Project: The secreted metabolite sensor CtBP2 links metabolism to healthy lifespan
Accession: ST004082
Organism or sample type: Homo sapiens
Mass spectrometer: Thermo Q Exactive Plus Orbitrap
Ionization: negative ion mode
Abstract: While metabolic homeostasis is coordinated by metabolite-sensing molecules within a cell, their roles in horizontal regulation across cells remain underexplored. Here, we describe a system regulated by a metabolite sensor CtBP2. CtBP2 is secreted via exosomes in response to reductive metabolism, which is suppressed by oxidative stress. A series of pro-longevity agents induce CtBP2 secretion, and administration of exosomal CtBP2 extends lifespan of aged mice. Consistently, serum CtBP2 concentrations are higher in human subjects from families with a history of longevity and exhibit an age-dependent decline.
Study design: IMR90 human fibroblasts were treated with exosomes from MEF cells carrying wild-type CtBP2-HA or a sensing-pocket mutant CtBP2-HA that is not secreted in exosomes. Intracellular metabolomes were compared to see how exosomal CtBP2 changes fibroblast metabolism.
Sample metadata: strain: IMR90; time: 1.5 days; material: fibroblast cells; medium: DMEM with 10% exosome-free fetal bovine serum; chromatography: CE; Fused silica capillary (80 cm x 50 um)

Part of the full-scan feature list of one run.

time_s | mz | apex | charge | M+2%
444 | 1007.592 | 2.5e4 | - | -
444 | 78.230 | 2.4e4 | - | -
444 | 111.020 | 2.4e4 | - | -
444 | 628.056 | 2.3e4 | 1 | -
444 | 151.520 | 8.1e3 | - | -
444 | 402.995 | 7.6e3 | - | -
444 | 644.030 | 6.3e3 | - | -
444 | 78.341 | 5.5e3 | - | -
445 | 494.046 | 2.8e5 | 1 | 4
445 | 323.028 | 3.3e4 | - | -
445 | 282.038 | 3.1e4 | - | -
445 | 1008.093 | 1.3e4 | - | -
445 | 75.635 | 9.5e3 | - | -
445 | 103.886 | 4.9e3 | - | -
445 | 803.031 | 2.3e4 | 1 | -
445 | 293.070 | 1.6e4 | - | -
445 | 71.911 | 6.4e3 | - | -
445 | 280.983 | 6.4e3 | - | -
446 | 212.023 | 3.2e4 | - | -
446 | 900.005 | 2.6e4 | - | -
446 | 852.092 | 2.0e4 | 1 | -
446 | 344.979 | 5.5e3 | - | -
446 | 79.957 | 5.0e3 | - | -
447 | 329.046 | 7.5e4 | 1 | -
447 | 211.001 | 2.7e4 | - | -
447 | 561.123 | 1.1e4 | - | -
447 | 427.023 | 1.5e4 | - | -
447 | 558.064 | 1.2e4 | 1 | -
447 | 276.558 | 1.0e4 | - | -
447 | 190.072 | 5.5e3 | - | -
448 | 554.123 | 1.8e4 | 1 | -
448 | 652.100 | 5.4e3 | - | -
448 | 75.561 | 1.8e4 | - | -
448 | 216.928 | 9.3e3 | - | -
448 | 414.845 | 5.9e3 | - | -
448 | 254.913 | 5.7e3 | - | -
448 | 352.890 | 5.2e3 | - | -
449 | 194.946 | 2.3e5 | - | -
449 | 292.923 | 1.2e5 | - | -
449 | 390.900 | 6.0e4 | - | -
449 | 94.981 | 4.7e4 | - | -
449 | 176.936 | 3.3e4 | - | -
449 | 488.877 | 2.5e4 | - | -
449 | 610.799 | 2.3e4 | 1 | -
449 | 512.822 | 1.9e4 | 1 | -
449 | 586.854 | 1.5e4 | - | -
449 | 334.879 | 1.4e4 | - | -
449 | 158.925 | 1.1e4 | - | -
449 | 314.905 | 7.5e3 | - | -
449 | 432.856 | 7.3e3 | - | -
449 | 412.882 | 7.2e3 | - | -
449 | 608.836 | 5.2e3 | - | -
449 | 80.963 | 4.9e3 | - | -
450 | 193.100 | 3.6e4 | - | -
450 | 510.858 | 5.2e3 | - | -
451 | 236.902 | 9.8e3 | - | -
451 | 207.012 | 5.5e3 | - | -
451 | 76.970 | 1.6e4 | - | -
452 | 267.530 | 8.2e3 | - | -
452 | 634.045 | 6.0e3 | - | -
452 | 96.968 | 5.0e3 | - | -
452 | 536.068 | 3.1e4 | 1 | 5
452 | 189.051 | 6.6e3 | - | -
453 | 858.979 | 1.7e4 | 1 | -
453 | 685.006 | 9.1e3 | - | -
453 | 956.956 | 8.1e3 | 1 | -
453 | 176.038 | 6.2e3 | - | -
453 | 171.041 | 5.5e3 | - | -
454 | 761.002 | 6.6e4 | 1 | -
454 | 73.671 | 8.2e3 | - | -
454 | 663.024 | 2.0e5 | 1 | 6
454 | 522.041 | 6.1e4 | 1 | 5
454 | 453.020 | 3.7e4 | 1 | 5
454 | 587.029 | 7.6e3 | 1 | -
454 | 129.092 | 5.5e3 | - | -
454 | 196.028 | 5.4e3 | - | -
455 | 146.046 | 2.9e5 | 1 | -
455 | 128.035 | 1.7e4 | - | -
457 | 165.040 | 1.2e4 | - | -
457 | 168.028 | 9.3e3 | - | -
457 | 747.541 | 6.2e3 | - | -
457 | 102.056 | 1.4e5 | - | -
457 | 75.561 | 1.5e4 | - | -
457 | 698.553 | 7.1e3 | 2 | -
457 | 734.082 | 6.6e3 | - | -
457 | 772.080 | 6.0e3 | - | -
458 | 832.147 | 7.3e3 | - | -
458 | 389.290 | 6.6e3 | - | -
458 | 723.091 | 6.1e3 | - | -
458 | 758.621 | 5.0e3 | - | -
458 | 341.999 | 4.2e4 | 1 | -
458 | 244.016 | 5.0e3 | - | -
459 | 128.035 | 2.0e5 | - | -
459 | 698.640 | 5.7e3 | - | -
459 | 363.981 | 5.0e3 | - | -
459 | 246.027 | 1.7e4 | - | -
459 | 244.985 | 6.7e3 | - | -
459 | 611.568 | 6.6e3 | - | -
460 | 162.041 | 1.7e4 | - | -
460 | 413.057 | 1.3e4 | - | -
460 | 709.631 | 1.0e4 | - | -
460 | 636.105 | 7.7e3 | - | -
460 | 245.019 | 5.4e3 | - | -
460 | 1003.740 | 5.2e3 | - | -
460 | 734.170 | 2.6e4 | - | -
460 | 807.697 | 2.4e4 | 1 | -
460 | 881.725 | 1.3e4 | - | -
460 | 73.029 | 1.3e4 | - | -
460 | 856.686 | 1.0e4 | - | -
460 | 194.988 | 6.4e3 | - | -
460 | 882.226 | 6.3e3 | - | -
461 | 110.985 | 9.8e3 | - | -
461 | 555.993 | 7.8e3 | - | -
461 | 710.134 | 5.2e3 | - | -
462 | 331.055 | 8.4e3 | - | -
462 | 146.043 | 7.8e4 | - | -
462 | 734.671 | 1.1e4 | - | -
462 | 228.049 | 5.4e3 | - | -
463 | 315.081 | 5.5e4 | - | -
463 | 683.018 | 1.4e4 | - | -
463 | 906.765 | 1.3e4 | - | -
463 | 930.212 | 9.6e3 | - | -
463 | 763.247 | 8.0e3 | - | -
463 | 760.213 | 4.8e3 | - | -
464 | 832.235 | 3.9e4 | 2 | -
464 | 660.643 | 1.4e4 | - | -
464 | 394.975 | 6.7e3 | - | -
464 | 955.341 | 1.3e4 | 2 | -
464 | 146.330 | 8.6e3 | - | -
464 | 71.911 | 6.9e3 | - | -
465 | 783.247 | 9.1e4 | 2 | -
465 | 856.774 | 8.6e4 | 2 | -
465 | 685.182 | 8.5e4 | - | -
465 | 682.014 | 8.2e4 | - | -
465 | 709.719 | 7.6e4 | 2 | -
465 | 930.300 | 5.7e4 | 2 | -
465 | 807.784 | 5.3e4 | - | -
465 | 758.708 | 4.9e4 | 2 | -
465 | 881.312 | 4.5e4 | - | -
465 | 767.068 | 4.4e4 | 1 | -
465 | 636.193 | 3.9e4 | 2 | -
465 | 391.075 | 3.7e4 | - | -
465 | 660.731 | 2.6e4 | - | -
465 | 685.683 | 2.2e4 | - | -
465 | 611.655 | 2.1e4 | - | -
465 | 386.095 | 1.6e4 | - | -
465 | 783.159 | 1.5e4 | - | -
465 | 773.197 | 1.4e4 | - | -
465 | 129.019 | 1.1e4 | - | -
465 | 1028.278 | 1.0e4 | 2 | -
465 | 763.299 | 9.6e3 | - | -
465 | 316.084 | 8.3e3 | - | -
465 | 763.282 | 6.8e3 | - | -
465 | 444.972 | 6.5e3 | - | -
465 | 166.066 | 5.8e3 | - | -
465 | 145.763 | 5.0e3 | - | -
465 | 78.959 | 3.0e5 | - | -
465 | 734.257 | 7.7e4 | 2 | -
465 | 979.289 | 3.8e4 | 2 | -
465 | 905.761 | 3.6e4 | 2 | -
465 | 1003.827 | 3.6e4 | - | -
465 | 116.035 | 1.3e4 | - | -
465 | 71.911 | 1.0e4 | - | -
465 | 955.253 | 9.9e3 | - | -
465 | 101.024 | 6.0e3 | - | -
466 | 339.086 | 2.1e5 | - | -
466 | 497.101 | 3.4e4 | - | -
466 | 813.055 | 2.8e4 | - | -
466 | 74.025 | 2.3e4 | - | -
466 | 266.004 | 2.0e4 | - | -
466 | 290.010 | 2.7e5 | - | -
466 | 231.098 | 2.2e4 | - | -
466 | 149.061 | 2.2e4 | - | -
466 | 259.130 | 2.0e4 | - | -
466 | 485.097 | 1.8e4 | - | -
466 | 450.129 | 5.8e3 | - | -
467 | 535.037 | 8.0e4 | - | -
467 | 174.947 | 2.5e4 | - | -
467 | 267.015 | 1.7e4 | - | -
467 | 75.561 | 1.5e4 | - | -
467 | 633.014 | 1.5e4 | - | -
467 | 76.970 | 1.4e4 | - | -
467 | 468.129 | 1.3e4 | - | -
467 | 566.106 | 5.1e3 | - | -
468 | 245.114 | 1.2e4 | - | -
468 | 130.051 | 9.8e4 | 1 | -
468 | 167.021 | 2.4e4 | - | -
468 | 88.040 | 1.4e4 | - | -
468 | 228.028 | 1.2e4 | - | -
469 | 94.981 | 4.7e4 | - | -
469 | 158.925 | 1.1e4 | - | -
469 | 98.974 | 7.8e3 | - | -
469 | 176.936 | 3.3e4 | - | -
469 | 608.835 | 5.8e3 | - | -
470 | 94.980 | 4.9e4 | - | -
470 | 76.970 | 1.7e4 | - | -
470 | 154.947 | 5.2e3 | - | -
470 | 144.992 | 5.0e3 | - | -
470 | 233.042 | 5.2e3 | - | -
471 | 349.054 | 7.5e4 | 1 | 3
471 | 447.030 | 2.2e4 | - | -
471 | 467.090 | 1.6e4 | 1 | -
471 | 269.984 | 6.2e3 | - | -
471 | 642.984 | 6.2e3 | - | -
471 | 353.048 | 7.3e4 | 1 | 6
471 | 115.076 | 1.7e4 | 1 | -
471 | 545.007 | 1.3e4 | 1 | -
471 | 451.025 | 9.5e3 | - | -
471 | 457.602 | 9.1e3 | 2 | -
472 | 169.991 | 9.3e3 | - | -
472 | 512.822 | 2.0e4 | 1 | -
473 | 126.002 | 1.9e4 | 1 | -
473 | 334.879 | 1.6e4 | - | -
473 | 169.992 | 3.6e4 | 1 | 7
473 | 610.799 | 2.7e4 | - | -
473 | 245.114 | 1.1e4 | - | -
473 | 423.161 | 5.2e3 | - | -
474 | 203.067 | 9.3e3 | - | -
474 | 412.882 | 7.2e3 | - | -
474 | 133.051 | 7.1e3 | - | -
474 | 456.075 | 6.1e3 | 2 | -
475 | 155.002 | 1.4e4 | - | -
475 | 108.996 | 4.1e4 | - | -
475 | 217.083 | 2.0e4 | 1 | -
476 | 94.981 | 5.1e4 | - | -
476 | 176.936 | 3.5e4 | - | -
476 | 76.970 | 1.7e4 | - | -
476 | 586.854 | 1.5e4 | - | -
476 | 414.845 | 6.3e3 | - | -
476 | 390.900 | 6.5e4 | - | -
476 | 488.877 | 3.0e4 | - | -
476 | 432.856 | 9.6e3 | - | -
476 | 510.858 | 6.5e3 | - | -
476 | 98.974 | 6.3e3 | - | -
477 | 108.996 | 4.2e4 | - | -
478 | 352.890 | 6.0e3 | - | -
478 | 362.050 | 5.4e4 | 1 | -
478 | 231.098 | 1.3e4 | 1 | -
478 | 460.027 | 1.3e4 | 1 | -
478 | 129.056 | 8.8e3 | - | -
478 | 180.522 | 7.7e3 | - | -
478 | 558.004 | 6.2e3 | - | -
479 | 209.990 | 8.6e3 | - | -
479 | 416.142 | 7.0e3 | 1 | -
479 | 108.996 | 3.6e4 | - | -
479 | 236.902 | 1.3e4 | - | -
479 | 216.928 | 9.0e3 | - | -
480 | 94.981 | 4.7e4 | - | -
480 | 76.970 | 1.8e4 | - | -
480 | 409.145 | 5.2e3 | - | -
480 | 386.095 | 6.8e3 | 2 | -
481 | 174.947 | 4.6e4 | - | -
481 | 75.561 | 2.0e4 | - | -
481 | 230.997 | 1.9e4 | 1 | -
481 | 259.130 | 1.1e4 | 1 | -
481 | 98.974 | 6.8e3 | - | -
481 | 852.019 | 6.0e3 | 1 | -
481 | 389.290 | 5.8e3 | 1 | -
481 | 132.030 | 2.3e5 | - | -
481 | 117.056 | 2.1e4 | - | -
481 | 300.049 | 2.1e4 | 1 | -
481 | 398.025 | 5.6e3 | - | -
481 | 453.075 | 5.6e3 | - | -
482 | 115.003 | 5.8e3 | - | -
483 | 135.045 | 4.4e4 | 1 | -
483 | 114.019 | 6.6e3 | - | -
483 | 251.989 | 1.2e4 | - | -
483 | 248.080 | 1.1e4 | 2 | -
484 | 349.965 | 5.3e3 | - | -
484 | 88.040 | 1.4e5 | 1 | -
484 | 133.033 | 1.2e5 | - | -
484 | 327.984 | 4.3e4 | 1 | -
484 | 265.067 | 4.1e4 | 1 | -
484 | 115.004 | 2.3e4 | - | -
484 | 287.049 | 1.7e4 | - | -
484 | 114.019 | 1.1e4 | - | -
484 | 244.985 | 5.8e3 | - | -
484 | 154.012 | 5.7e3 | - | -
485 | 346.055 | 2.5e5 | 1 | 1
485 | 444.032 | 6.9e4 | 1 | -
485 | 479.093 | 4.9e4 | 1 | -
485 | 363.044 | 8.5e3 | - | -
485 | 162.041 | 5.7e3 | - | -
485 | 542.009 | 2.2e4 | - | -
486 | 271.067 | 1.0e4 | - | -
486 | 639.986 | 6.5e3 | - | -
486 | 135.030 | 3.4e5 | 1 | 1
486 | 233.007 | 6.7e4 | 1 | -
486 | 279.053 | 4.7e4 | 1 | -
486 | 454.111 | 1.1e4 | 1 | 19
486 | 278.056 | 9.2e3 | - | -
486 | 226.552 | 8.3e3 | 2 | -
486 | 369.043 | 6.5e3 | - | -
486 | 75.009 | 6.3e3 | - | -
486 | 552.088 | 5.4e3 | - | -
486 | 196.950 | 4.9e3 | - | -
487 | 101.061 | 1.1e4 | - | -
487 | 274.104 | 1.0e4 | 1 | -
487 | 330.983 | 6.0e3 | - | -
487 | 154.947 | 5.4e3 | - | -
487 | 174.947 | 3.8e4 | - | -
488 | 108.996 | 3.5e4 | - | -
488 | 144.030 | 2.0e4 | - | -
488 | 242.007 | 1.9e4 | - | -
488 | 75.561 | 1.9e4 | - | -
488 | 310.008 | 1.0e4 | 2 | -
488 | 126.020 | 8.4e3 | - | -
489 | 203.067 | 9.2e4 | 1 | 2
489 | 207.012 | 1.8e4 | 1 | -
489 | 76.970 | 1.6e4 | - | -
489 | 301.044 | 1.4e4 | 1 | -
489 | 938.022 | 1.0e4 | - | -
489 | 339.984 | 6.8e3 | - | -
489 | 159.077 | 6.4e3 | - | -
489 | 514.997 | 6.2e3 | - | -
489 | 399.021 | 5.7e3 | - | -
489 | 742.067 | 1.0e5 | 1 | 6
489 | 309.506 | 7.6e4 | 1 | -
489 | 840.046 | 3.8e4 | 1 | 8
489 | 319.043 | 3.7e4 | 1 | -
489 | 417.020 | 9.4e3 | - | -
490 | 370.530 | 1.6e4 | 2 | -
490 | 293.114 | 5.8e3 | - | -
492 | 166.018 | 7.2e4 | 1 | 5
492 | 365.120 | 9.0e3 | - | -
492 | 352.890 | 5.7e3 | - | -
492 | 263.995 | 1.6e4 | - | -
493 | 128.035 | 8.5e3 | - | -
493 | 289.033 | 1.6e4 | 1 | -
493 | 414.845 | 5.8e3 | - | -
494 | 176.936 | 3.5e4 | - | -
494 | 75.561 | 1.7e4 | - | -
494 | 432.856 | 8.4e3 | - | -
494 | 245.114 | 7.8e3 | - | -
494 | 608.835 | 4.9e3 | - | -
495 | 99.009 | 6.5e3 | - | -
496 | 543.909 | 5.8e3 | - | -
496 | 152.002 | 7.2e4 | 1 | 5
496 | 88.040 | 1.9e4 | - | -
496 | 119.035 | 1.8e4 | - | -
496 | 249.979 | 1.5e4 | - | -
496 | 749.057 | 9.9e3 | 1 | -
496 | 347.956 | 9.8e3 | - | -
496 | 347.039 | 7.7e3 | - | -
496 | 152.996 | 6.0e3 | - | -
496 | 641.886 | 5.0e3 | - | -
496 | 128.050 | 4.9e3 | - | -
497 | 226.012 | 3.1e5 | 1 | 1
497 | 129.039 | 8.9e4 | 1 | -
497 | 257.078 | 4.1e4 | 1 | -
497 | 247.994 | 1.1e4 | - | -
497 | 445.932 | 1.1e4 | - | -
497 | 224.023 | 5.3e3 | - | -
497 | 355.054 | 5.2e3 | - | -
497 | 323.989 | 9.4e3 | - | -
498 | 424.048 | 7.1e3 | - | -
499 | 176.936 | 3.7e4 | - | -
499 | 116.035 | 6.7e3 | - | -
499 | 103.040 | 1.5e4 | - | -
499 | 292.103 | 1.2e4 | 1 | -
499 | 260.088 | 1.1e4 | 1 | -
500 | 129.056 | 1.6e5 | - | -
500 | 300.049 | 7.8e4 | 1 | -
500 | 398.025 | 2.3e4 | 1 | -
500 | 593.979 | 5.2e3 | - | -
500 | 103.040 | 3.4e4 | - | -
500 | 379.085 | 2.3e4 | 2 | -
500 | 132.012 | 2.3e4 | - | -
500 | 252.388 | 1.0e4 | 3 | -
500 | 496.002 | 9.9e3 | - | -
500 | 229.989 | 6.6e3 | - | -
500 | 759.179 | 6.2e3 | 1 | -
501 | 322.044 | 4.2e4 | 1 | -
501 | 351.104 | 1.6e4 | 1 | -
501 | 420.021 | 1.2e4 | 1 | -
501 | 227.032 | 7.5e3 | - | -
501 | 449.081 | 5.6e3 | - | -
501 | 313.044 | 5.2e3 | - | -
501 | 76.970 | 1.7e4 | - | -
501 | 130.059 | 1.1e4 | 1 | -
501 | 294.927 | 4.9e3 | - | -
502 | 94.981 | 4.8e4 | - | -
502 | 189.051 | 1.2e5 | 1 | 2
502 | 287.028 | 1.6e4 | 1 | -
502 | 385.005 | 9.9e3 | - | -
502 | 678.935 | 5.4e3 | - | -
502 | 482.982 | 5.0e3 | - | -
503 | 75.561 | 1.9e4 | - | -
503 | 580.959 | 6.4e3 | - | -
503 | 76.970 | 1.9e4 | - | -
503 | 181.072 | 1.3e4 | - | -
504 | 170.997 | 1.1e4 | - | -
504 | 119.035 | 5.9e3 | - | -
504 | 555.993 | 5.3e3 | - | -
505 | 176.936 | 3.5e4 | - | -
505 | 247.093 | 8.3e3 | 1 | -
506 | 289.033 | 5.1e4 | 1 | 2
506 | 387.010 | 1.5e4 | 1 | -
506 | 484.986 | 1.1e4 | - | -
506 | 395.087 | 5.3e3 | - | -
